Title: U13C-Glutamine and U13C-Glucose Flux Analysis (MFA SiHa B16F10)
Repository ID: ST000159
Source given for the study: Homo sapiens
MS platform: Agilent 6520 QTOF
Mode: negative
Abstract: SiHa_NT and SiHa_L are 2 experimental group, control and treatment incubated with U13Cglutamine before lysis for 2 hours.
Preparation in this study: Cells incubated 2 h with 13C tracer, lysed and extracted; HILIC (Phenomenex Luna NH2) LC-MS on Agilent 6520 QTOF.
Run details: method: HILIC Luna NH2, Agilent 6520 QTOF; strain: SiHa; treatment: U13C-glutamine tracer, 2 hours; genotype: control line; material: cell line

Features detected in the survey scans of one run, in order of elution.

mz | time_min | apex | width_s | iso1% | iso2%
489.141 | 15.10 | 1.5e3 | 20 | - | -
193.054 | 15.10 | 1.3e3 | 8 | - | -
701.088 | 15.10 | 1.1e3 | 24 | - | -
352.039 | 15.10 | 1.1e3 | 27 | - | -
345.036 | 15.12 | 3.1e3 | 31 | - | -
304.056 | 15.12 | 1.3e3 | 25 | - | -
840.190 | 15.12 | 1.1e3 | 13 | - | -
796.225 | 15.13 | 2.9e3 | 15 | 37 | -
197.056 | 15.13 | 2.5e3 | 25 | - | -
145.062 | 15.13 | 1.9e3 | 21 | - | -
210.088 | 15.15 | 2.7e3 | 10 | - | -
640.158 | 15.17 | 3.6e3 | 18 | 27 | 16
410.050 | 15.17 | 2.0e3 | 23 | 22 | -
198.088 | 15.17 | 1.9e3 | 22 | - | -
368.012 | 15.17 | 1.4e3 | 37 | - | -
964.207 | 15.17 | 1.3e3 | 12 | 58 | -
367.020 | 15.17 | 1.1e3 | 19 | - | -
372.022 | 15.18 | 2.7e3 | 38 | - | -
818.207 | 15.18 | 2.4e3 | 15 | - | -
351.042 | 15.18 | 2.1e3 | 16 | - | -
141.065 | 15.18 | 1.9e3 | 20 | - | -
199.074 | 15.18 | 1.7e3 | 25 | - | -
127.051 | 15.18 | 1.7e3 | 16 | - | -
185.058 | 15.18 | 1.6e3 | 16 | - | -
349.049 | 15.18 | 1.5e3 | 16 | - | -
656.129 | 15.18 | 1.2e3 | 19 | - | -
717.062 | 15.18 | 1.1e3 | 24 | - | -
210.087 | 15.20 | 2.9e3 | 20 | - | -
155.082 | 15.20 | 2.3e3 | 25 | - | -
153.067 | 15.20 | 2.0e3 | 23 | - | -
488.028 | 15.20 | 1.8e3 | 20 | - | -
986.191 | 15.20 | 1.3e3 | 15 | 58 | -
262.087 | 15.20 | 1.2e3 | 20 | - | -
613.160 | 15.20 | 1.1e3 | 15 | - | -
238.080 | 15.22 | 1.9e3 | 28 | - | -
167.043 | 15.22 | 1.9e3 | 19 | - | -
154.029 | 15.22 | 1.7e3 | 20 | - | -
315.182 | 15.22 | 1.5e3 | 25 | - | -
216.099 | 15.22 | 1.2e3 | 19 | - | -
211.078 | 15.22 | 1.2e3 | 5 | - | -
689.072 | 15.22 | 1.1e3 | 24 | 35 | -
635.363 | 15.22 | 1.1e3 | 9 | - | -
277.107 | 15.23 | 2.5e3 | 22 | - | -
255.230 | 15.23 | 1.7e3 | 6 | - | -
181.061 | 15.23 | 1.5e3 | 17 | - | -
193.058 | 15.23 | 1.5e3 | 26 | - | -
1002.162 | 15.23 | 1.2e3 | 17 | 43 | -
695.079 | 15.25 | 3.4e3 | 23 | - | -
659.123 | 15.25 | 2.1e3 | 22 | - | -
179.045 | 15.25 | 1.8e3 | 28 | - | -
405.163 | 15.27 | 1.2e3 | 7 | - | -
698.087 | 15.28 | 1.3e3 | 15 | - | -
367.023 | 15.28 | 1.2e3 | 10 | - | -
349.052 | 15.30 | 1.4e3 | 19 | - | -
346.030 | 15.32 | 3.5e3 | 33 | - | -
387.997 | 15.32 | 2.5e3 | 44 | - | -
672.132 | 15.32 | 1.2e3 | 11 | - | -
127.050 | 15.32 | 1.2e3 | 13 | - | -
663.149 | 15.32 | 1.2e3 | 12 | 46 | 92
711.055 | 15.32 | 1.1e3 | 12 | - | -
682.114 | 15.33 | 3.3e3 | 15 | 37 | 28
233.923 | 15.33 | 1.1e3 | 5 | - | -
381.987 | 15.35 | 1.4e3 | 31 | - | -
199.968 | 15.35 | 1.2e3 | 18 | - | -
605.993 | 15.35 | 1.2e3 | 22 | - | -
983.001 | 15.38 | 1.6e3 | 94 | - | -
704.095 | 15.38 | 1.0e3 | 17 | - | -
285.098 | 15.42 | 1.4e3 | 65 | - | -
229.087 | 15.42 | 1.1e3 | 6 | - | -
391.005 | 15.43 | 2.8e3 | 18 | 28 | 23
604.990 | 15.43 | 2.2e3 | 16 | - | -
146.041 | 15.43 | 1.9e3 | 16 | - | -
195.042 | 15.43 | 1.5e3 | 25 | - | -
293.109 | 15.43 | 1.0e3 | 7 | - | -
336.899 | 15.45 | 2.5e3 | 53 | - | -
263.007 | 15.48 | 3.2e3 | 39 | - | -
259.126 | 15.48 | 2.0e3 | 16 | - | -
208.934 | 15.48 | 1.4e3 | 28 | - | -
234.920 | 15.48 | 1.4e3 | 7 | - | -
211.076 | 15.48 | 1.0e3 | 9 | - | -
174.059 | 15.50 | 1.5e3 | 33 | - | -
243.099 | 15.50 | 1.3e3 | 5 | - | -
265.147 | 15.52 | 2.6e3 | 29 | 19 | -
286.911 | 15.52 | 1.7e3 | 26 | - | -
253.072 | 15.52 | 1.3e3 | 10 | - | -
264.147 | 15.52 | 1.2e3 | 15 | - | -
254.959 | 15.53 | 1.8e3 | 31 | - | -
325.168 | 15.53 | 1.3e3 | 18 | - | -
275.103 | 15.55 | 1.6e3 | 12 | - | -
94.981 | 15.55 | 1.5e3 | 20 | - | -
150.935 | 15.55 | 1.5e3 | 14 | - | -
214.914 | 15.55 | 1.4e3 | 18 | - | -
208.076 | 15.55 | 1.3e3 | 20 | - | -
195.038 | 15.55 | 1.1e3 | 7 | - | -
396.863 | 15.55 | 1.0e3 | 20 | - | -
210.918 | 15.57 | 2.6e3 | 17 | - | -
310.900 | 15.57 | 2.1e3 | 27 | - | -
233.924 | 15.57 | 2.0e3 | 22 | - | -
285.045 | 15.57 | 1.1e3 | 14 | - | -
432.262 | 15.57 | 1.1e3 | 20 | - | -
293.113 | 15.58 | 1.2e3 | 9 | - | -
260.090 | 15.58 | 1.1e3 | 13 | - | -
461.286 | 15.58 | 1.0e3 | 64 | - | -
292.891 | 15.60 | 3.5e3 | 23 | 23 | -
196.994 | 15.60 | 1.1e3 | 22 | - | -
475.303 | 15.60 | 1.0e3 | 19 | - | -
279.108 | 15.60 | 1.0e3 | 4 | - | -
156.949 | 15.62 | 2.9e3 | 25 | - | -
204.913 | 15.62 | 2.5e3 | 20 | - | -
217.090 | 15.62 | 1.5e3 | 14 | - | -
289.071 | 15.62 | 1.4e3 | 10 | - | -
138.941 | 15.63 | 3.0e3 | 26 | - | -
155.947 | 15.63 | 2.8e3 | 32 | - | -
258.920 | 15.63 | 2.6e3 | 58 | 15 | -
122.969 | 15.63 | 2.3e3 | 26 | - | -
188.938 | 15.63 | 2.0e3 | 23 | - | -
234.923 | 15.65 | 1.9e3 | 15 | - | -
177.042 | 15.65 | 1.8e3 | 7 | - | -
345.037 | 15.65 | 1.4e3 | 11 | - | -
132.036 | 15.67 | 1.1e3 | 9 | - | -
186.975 | 15.67 | 1.1e3 | 26 | - | -
254.074 | 15.67 | 1.1e3 | 6 | - | -
270.881 | 15.68 | 1.6e3 | 23 | - | -
150.939 | 15.68 | 1.4e3 | 32 | - | -
144.066 | 15.68 | 1.1e3 | 13 | - | -
212.915 | 15.68 | 1.1e3 | 18 | - | -
227.202 | 15.68 | 1.0e3 | 23 | - | -
188.942 | 15.70 | 1.9e3 | 19 | - | -
261.075 | 15.70 | 1.5e3 | 15 | - | -
146.044 | 15.70 | 1.5e3 | 9 | - | -
156.031 | 15.72 | 1.9e3 | 9 | - | -
233.062 | 15.72 | 1.8e3 | 14 | - | -
432.265 | 15.72 | 1.2e3 | 12 | - | -
387.991 | 15.72 | 1.2e3 | 10 | - | -
112.042 | 15.72 | 1.1e3 | 7 | - | -
88.043 | 15.73 | 2.4e3 | 13 | - | -
187.101 | 15.73 | 1.7e3 | 13 | - | -
405.158 | 15.73 | 1.3e3 | 20 | - | -
131.053 | 15.73 | 1.2e3 | 13 | - | -
211.998 | 15.73 | 1.1e3 | 8 | - | -
132.938 | 15.75 | 3.2e3 | 26 | - | -
114.022 | 15.75 | 2.6e3 | 13 | - | -
192.904 | 15.75 | 1.9e3 | 25 | - | -
517.115 | 15.75 | 1.5e3 | 17 | - | -
176.986 | 15.77 | 2.9e3 | 10 | - | -
147.033 | 15.77 | 2.2e3 | 13 | - | -
114.928 | 15.77 | 1.5e3 | 39 | - | -
539.097 | 15.77 | 1.0e3 | 17 | - | -
159.072 | 15.77 | 1.0e3 | 11 | - | -
173.962 | 15.78 | 3.4e3 | 6 | - | -
78.964 | 15.78 | 2.5e3 | 18 | - | -
196.028 | 15.78 | 1.6e3 | 6 | - | -
271.101 | 15.78 | 1.3e3 | 10 | - | -
156.955 | 15.80 | 2.4e3 | 5 | - | -
122.976 | 15.80 | 1.8e3 | 23 | - | -
421.071 | 15.80 | 1.3e3 | 12 | - | -
343.979 | 15.82 | 2.2e3 | 13 | - | -
162.053 | 15.82 | 1.1e3 | 4 | - | -
270.937 | 15.82 | 1.0e3 | 6 | - | -
96.975 | 15.83 | 2.2e3 | 20 | - | -
155.953 | 15.83 | 2.2e3 | 23 | - | -
134.979 | 15.83 | 1.8e3 | 21 | - | -
220.893 | 15.83 | 1.4e3 | 9 | - | -
283.271 | 15.83 | 1.3e3 | 21 | - | -
192.909 | 15.85 | 1.8e3 | 18 | - | -
635.129 | 15.85 | 1.6e3 | 20 | - | -
150.945 | 15.85 | 1.5e3 | 15 | - | -
192.024 | 15.85 | 1.5e3 | 16 | - | -
120.986 | 15.85 | 1.4e3 | 18 | - | -
168.048 | 15.87 | 1.2e3 | 22 | - | -
120.041 | 15.87 | 1.1e3 | 42 | - | -
185.088 | 15.87 | 1.1e3 | 13 | - | -
461.295 | 15.87 | 1.1e3 | 20 | - | -
254.968 | 15.88 | 1.5e3 | 12 | - | -
271.105 | 15.88 | 1.5e3 | 14 | - | -
73.033 | 15.88 | 1.3e3 | 20 | - | -
254.910 | 15.88 | 1.2e3 | 19 | - | -
176.990 | 15.90 | 2.7e3 | 22 | - | -
143.023 | 15.90 | 1.2e3 | 13 | - | -
192.072 | 15.92 | 1.1e3 | 10 | - | -
139.034 | 15.93 | 1.3e3 | 18 | - | -
156.993 | 15.93 | 1.1e3 | 7 | - | -
74.031 | 15.95 | 3.0e3 | 23 | - | -
839.092 | 15.95 | 1.8e3 | 12 | 30 | -
877.046 | 15.97 | 1.3e3 | 10 | - | -
198.967 | 15.97 | 1.1e3 | 14 | - | -
118.022 | 15.98 | 3.5e3 | 22 | - | -
275.029 | 15.98 | 3.4e3 | 11 | 24 | -
279.042 | 15.98 | 3.3e3 | 12 | 18 | 22
687.997 | 15.98 | 2.9e3 | 19 | - | -
277.036 | 15.98 | 1.4e3 | 12 | - | -
159.015 | 16.02 | 2.0e3 | 14 | - | -
255.240 | 16.02 | 1.7e3 | 24 | - | -
270.890 | 16.02 | 1.7e3 | 7 | - | -
631.064 | 16.02 | 1.6e3 | 22 | - | -
174.967 | 16.03 | 2.9e3 | 11 | - | -
668.017 | 16.03 | 1.8e3 | 20 | - | -
703.973 | 16.03 | 1.8e3 | 23 | - | -
628.561 | 16.03 | 1.7e3 | 14 | - | -
138.999 | 16.05 | 2.0e3 | 6 | - | -
433.304 | 16.05 | 1.5e3 | 7 | - | -
610.084 | 16.05 | 1.3e3 | 23 | - | -
384.990 | 16.07 | 1.8e3 | 15 | - | -
263.017 | 16.07 | 1.2e3 | 21 | - | -
655.031 | 16.07 | 1.2e3 | 14 | - | -
313.978 | 16.08 | 1.9e3 | 9 | - | -
672.022 | 16.08 | 1.6e3 | 18 | - | -
300.056 | 16.08 | 1.5e3 | 13 | - | -
362.010 | 16.08 | 1.2e3 | 19 | - | -
682.991 | 16.08 | 1.0e3 | 25 | - | -
710.041 | 16.10 | 1.7e3 | 11 | - | -
114.932 | 16.10 | 1.7e3 | 13 | - | -
193.063 | 16.10 | 1.4e3 | 8 | - | -
353.067 | 16.10 | 1.3e3 | 22 | - | -
637.052 | 16.10 | 1.1e3 | 10 | - | -
632.070 | 16.10 | 9.9e2 | 21 | - | -
235.999 | 16.12 | 3.6e3 | 11 | - | -
667.018 | 16.12 | 3.2e3 | 21 | - | -
647.037 | 16.12 | 2.9e3 | 19 | - | -
323.037 | 16.12 | 1.9e3 | 11 | - | -
111.027 | 16.12 | 1.5e3 | 11 | - | -
177.045 | 16.12 | 1.3e3 | 11 | - | -
536.071 | 16.12 | 1.0e3 | 22 | - | -
588.035 | 16.13 | 3.2e3 | 19 | - | -
784.150 | 16.13 | 2.3e3 | 21 | - | -
495.055 | 16.13 | 1.4e3 | 20 | 42 | -
150.949 | 16.13 | 1.3e3 | 14 | - | -
352.866 | 16.13 | 1.2e3 | 16 | - | -
212.919 | 16.13 | 1.0e3 | 21 | - | -
607.538 | 16.15 | 1.8e3 | 8 | 27 | -
192.074 | 16.15 | 1.1e3 | 12 | - | -
623.520 | 16.15 | 1.0e3 | 10 | - | -
304.060 | 16.17 | 1.4e3 | 25 | - | -
684.030 | 16.17 | 1.2e3 | 14 | - | -
669.022 | 16.17 | 1.1e3 | 24 | - | -
615.533 | 16.18 | 1.8e3 | 17 | 58 | -
607.299 | 16.18 | 1.6e3 | 10 | 46 | -
589.036 | 16.18 | 1.2e3 | 18 | - | -
393.514 | 16.18 | 1.1e3 | 18 | - | -
485.024 | 16.18 | 1.1e3 | 15 | - | -
624.988 | 16.20 | 3.3e3 | 21 | 23 | -
239.001 | 16.20 | 2.7e3 | 20 | - | -
231.030 | 16.20 | 2.7e3 | 15 | - | -
237.995 | 16.20 | 2.4e3 | 9 | - | -
118.017 | 16.20 | 2.2e3 | 6 | - | -
317.981 | 16.20 | 2.1e3 | 13 | - | -
117.017 | 16.20 | 1.8e3 | 6 | - | -
535.039 | 16.20 | 1.8e3 | 19 | - | -
710.050 | 16.20 | 1.7e3 | 17 | 44 | -
171.009 | 16.20 | 1.5e3 | 12 | - | -
111.022 | 16.20 | 1.4e3 | 8 | - | -
177.041 | 16.20 | 1.4e3 | 14 | - | -
607.382 | 16.20 | 1.2e3 | 24 | - | -
134.975 | 16.20 | 1.2e3 | 5 | - | -
157.129 | 16.20 | 1.1e3 | 28 | - | -
234.926 | 16.20 | 1.0e3 | 8 | - | -
384.983 | 16.22 | 2.3e3 | 13 | - | -
640.959 | 16.22 | 1.7e3 | 24 | 26 | -
453.023 | 16.22 | 1.3e3 | 18 | - | -
275.100 | 16.22 | 1.3e3 | 5 | - | -
335.901 | 16.22 | 1.2e3 | 6 | - | -
706.988 | 16.22 | 1.2e3 | 14 | - | -
393.507 | 16.22 | 1.1e3 | 7 | - | -
235.995 | 16.23 | 3.2e3 | 9 | - | -
305.050 | 16.23 | 2.2e3 | 16 | - | -
198.960 | 16.23 | 1.9e3 | 10 | - | -
193.057 | 16.23 | 1.4e3 | 36 | - | -
243.030 | 16.23 | 1.4e3 | 16 | - | -
722.955 | 16.23 | 1.1e3 | 13 | - | -
522.045 | 16.25 | 3.3e3 | 20 | - | -
229.016 | 16.25 | 2.7e3 | 18 | - | -
726.022 | 16.25 | 2.0e3 | 12 | - | -
261.039 | 16.25 | 1.9e3 | 8 | - | -
664.118 | 16.25 | 1.9e3 | 19 | - | -
313.978 | 16.25 | 1.6e3 | 6 | - | -
685.005 | 16.25 | 1.5e3 | 15 | - | -
741.995 | 16.25 | 1.4e3 | 13 | - | -
748.010 | 16.25 | 1.2e3 | 16 | - | -
212.915 | 16.25 | 1.2e3 | 10 | - | -
396.868 | 16.25 | 1.2e3 | 13 | - | -
468.132 | 16.25 | 1.1e3 | 28 | - | -
463.039 | 16.27 | 2.4e3 | 20 | - | -
763.980 | 16.27 | 2.1e3 | 13 | 34 | -
684.042 | 16.27 | 1.5e3 | 11 | - | -
336.997 | 16.27 | 1.5e3 | 6 | - | -
523.047 | 16.28 | 2.3e3 | 15 | 25 | -
310.904 | 16.28 | 2.1e3 | 14 | - | -
146.045 | 16.28 | 1.3e3 | 8 | - | -
346.842 | 16.28 | 1.2e3 | 9 | - | -
700.969 | 16.28 | 1.2e3 | 12 | - | -
128.036 | 16.28 | 9.9e2 | 25 | - | -
356.992 | 16.30 | 2.2e3 | 16 | - | -
684.997 | 16.30 | 1.4e3 | 13 | - | -
748.003 | 16.30 | 1.2e3 | 17 | - | -
529.048 | 16.32 | 1.9e3 | 19 | - | -
236.905 | 16.32 | 1.3e3 | 7 | - | -
294.893 | 16.32 | 1.1e3 | 14 | - | -
334.864 | 16.33 | 3.1e3 | 17 | - | -
350.841 | 16.33 | 2.4e3 | 19 | - | -
366.928 | 16.33 | 1.7e3 | 14 | 35 | -
283.267 | 16.33 | 1.1e3 | 15 | - | -
216.915 | 16.35 | 2.2e3 | 15 | - | -
254.891 | 16.35 | 1.7e3 | 26 | - | -
214.925 | 16.35 | 1.6e3 | 18 | - | -
348.908 | 16.35 | 1.5e3 | 9 | - | -
254.968 | 16.35 | 1.4e3 | 7 | - | -
337.001 | 16.35 | 1.4e3 | 5 | - | -
390.827 | 16.35 | 1.3e3 | 19 | - | -
234.921 | 16.35 | 1.2e3 | 10 | - | -
394.947 | 16.35 | 1.0e3 | 14 | - | -
386.997 | 16.35 | 1.0e3 | 10 | - | -
96.967 | 16.37 | 2.9e3 | 17 | - | -
198.956 | 16.37 | 2.2e3 | 17 | - | -
337.900 | 16.37 | 1.3e3 | 14 | - | -
335.897 | 16.37 | 1.2e3 | 12 | - | -
227.202 | 16.37 | 1.0e3 | 33 | - | -
382.101 | 16.38 | 3.3e3 | 17 | 18 | 13
338.065 | 16.38 | 2.5e3 | 9 | - | -
266.940 | 16.38 | 2.3e3 | 13 | - | -
188.961 | 16.38 | 2.0e3 | 9 | - | -
401.005 | 16.38 | 1.3e3 | 12 | - | -
338.900 | 16.38 | 1.1e3 | 22 | - | -
335.902 | 16.38 | 1.0e3 | 17 | - | -
338.068 | 16.40 | 3.0e3 | 18 | - | -
236.909 | 16.40 | 1.2e3 | 11 | - | -
354.047 | 16.42 | 2.8e3 | 24 | - | -
275.095 | 16.42 | 2.4e3 | 13 | - | -
270.933 | 16.42 | 2.3e3 | 38 | - | -
150.031 | 16.42 | 1.9e3 | 16 | - | -
171.065 | 16.42 | 1.4e3 | 13 | - | -
287.955 | 16.42 | 1.4e3 | 11 | - | -
156.985 | 16.42 | 1.2e3 | 13 | - | -
314.892 | 16.42 | 1.0e3 | 9 | - | -
88.988 | 16.43 | 1.6e3 | 9 | - | -
396.863 | 16.43 | 1.6e3 | 14 | 39 | -
424.035 | 16.43 | 1.1e3 | 20 | - | -
337.897 | 16.43 | 1.1e3 | 10 | - | -
386.115 | 16.43 | 1.1e3 | 21 | - | -
332.857 | 16.43 | 1.0e3 | 21 | - | -
145.015 | 16.45 | 1.7e3 | 10 | - | -
122.026 | 16.45 | 1.5e3 | 10 | - | -
444.021 | 16.45 | 1.0e3 | 9 | - | -
322.045 | 16.47 | 2.9e3 | 18 | - | -
283.264 | 16.47 | 1.3e3 | 49 | - | -
200.988 | 16.48 | 2.7e3 | 16 | - | -
150.940 | 16.48 | 1.7e3 | 25 | - | -
326.039 | 16.48 | 1.0e3 | 19 | - | -
157.123 | 16.48 | 1.0e3 | 63 | - | -
184.002 | 16.50 | 1.2e3 | 17 | - | -
463.275 | 16.50 | 1.0e3 | 23 | - | -
272.881 | 16.52 | 2.1e3 | 18 | - | -
134.972 | 16.52 | 1.7e3 | 52 | - | -
195.037 | 16.53 | 1.2e3 | 7 | - | -
233.924 | 16.55 | 2.7e3 | 42 | - | -
286.912 | 16.55 | 2.1e3 | 15 | - | -
214.916 | 16.55 | 1.7e3 | 15 | - | -
360.985 | 16.55 | 1.4e3 | 17 | - | -
370.862 | 16.55 | 1.0e3 | 5 | - | -
344.033 | 16.57 | 3.6e3 | 44 | - | -
247.047 | 16.57 | 1.4e3 | 31 | - | -
236.024 | 16.57 | 1.4e3 | 21 | - | -
325.029 | 16.57 | 1.0e3 | 21 | - | -
368.037 | 16.58 | 1.9e3 | 20 | - | -
156.990 | 16.58 | 1.9e3 | 33 | - | -
176.929 | 16.58 | 1.8e3 | 4 | - | -
204.913 | 16.60 | 2.9e3 | 46 | - | -
384.010 | 16.60 | 2.5e3 | 18 | - | -
347.060 | 16.62 | 3.4e3 | 21 | - | -
253.023 | 16.62 | 1.9e3 | 30 | - | -
196.917 | 16.62 | 1.4e3 | 15 | - | -
360.989 | 16.62 | 1.1e3 | 9 | - | -
141.017 | 16.63 | 3.1e3 | 153 | - | -
366.014 | 16.63 | 1.4e3 | 18 | - | -
152.934 | 16.63 | 1.2e3 | 12 | - | -
475.304 | 16.63 | 1.1e3 | 67 | - | -
176.046 | 16.65 | 2.8e3 | 42 | - | -
271.099 | 16.67 | 1.7e3 | 103 | - | -
230.861 | 16.67 | 1.6e3 | 14 | - | -
186.974 | 16.67 | 1.2e3 | 52 | - | -
240.872 | 16.68 | 1.8e3 | 19 | - | -
233.048 | 16.68 | 1.5e3 | 43 | - | -
405.158 | 16.68 | 1.4e3 | 38 | - | -
447.275 | 16.68 | 1.3e3 | 112 | - | -
234.920 | 16.70 | 2.8e3 | 27 | - | -
308.836 | 16.70 | 1.6e3 | 36 | - | -
196.993 | 16.70 | 1.5e3 | 33 | - | -
285.047 | 16.70 | 1.4e3 | 35 | - | -
120.036 | 16.70 | 1.2e3 | 14 | - | -
177.038 | 16.72 | 1.7e3 | 46 | - | -
285.097 | 16.72 | 1.5e3 | 12 | - | -
235.182 | 16.72 | 1.2e3 | 7 | - | -
145.098 | 16.72 | 1.0e3 | 44 | - | -
588.075 | 16.73 | 2.8e3 | 18 | 25 | -
330.896 | 16.73 | 1.2e3 | 9 | - | -
196.908 | 16.75 | 1.8e3 | 10 | - | -
601.322 | 16.75 | 1.3e3 | 26 | 52 | -
236.866 | 16.77 | 2.4e3 | 24 | - | -
254.960 | 16.77 | 1.4e3 | 32 | - | -
238.874 | 16.77 | 1.4e3 | 12 | - | -
237.871 | 16.77 | 1.1e3 | 15 | - | -
